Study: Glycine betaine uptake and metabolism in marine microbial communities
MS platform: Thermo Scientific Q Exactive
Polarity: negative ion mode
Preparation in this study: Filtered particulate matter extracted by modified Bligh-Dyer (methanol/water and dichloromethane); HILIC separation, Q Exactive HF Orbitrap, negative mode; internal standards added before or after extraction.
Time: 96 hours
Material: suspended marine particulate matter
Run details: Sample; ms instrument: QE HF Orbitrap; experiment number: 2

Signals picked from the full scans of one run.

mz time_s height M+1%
157.051 382 2.7e5 -
124.051 382 2.1e5 -
112.998 382 1.4e5 -
92.049 383 1.5e5 -
102.055 383 1.4e5 -
96.976 383 1.3e5 -
60.984 384 7.6e5 -
560.876 385 2.7e5 -
562.874 385 1.5e5 -
126.997 386 3.5e5 -
213.073 387 1.6e5 -
72.008 387 1.4e5 -
109.040 388 8.4e5 -
132.056 388 8.2e5 -
133.051 388 2.9e5 -
136.051 388 2.5e5 -
159.067 388 2.1e5 -
138.066 388 1.9e5 -
110.035 388 1.6e5 -
122.035 388 1.2e5 -
61.036 389 3.0e5 -
137.939 391 9.5e4 -
63.999 392 1.6e5 -
112.984 392 1.3e5 -
228.932 392 1.1e5 -
123.901 393 1.8e5 -
172.957 393 1.2e5 -
114.935 394 8.6e5 -
128.034 395 9.7e4 -
121.051 396 4.1e5 -
133.051 396 3.1e5 -
163.062 396 1.9e5 -
61.036 397 2.8e5 -
227.976 397 2.2e5 -
209.969 398 1.6e5 -
187.097 398 8.9e4 -
126.997 399 5.5e5 -
60.978 399 1.3e5 -
65.013 400 3.0e5 -
106.980 400 1.3e5 -
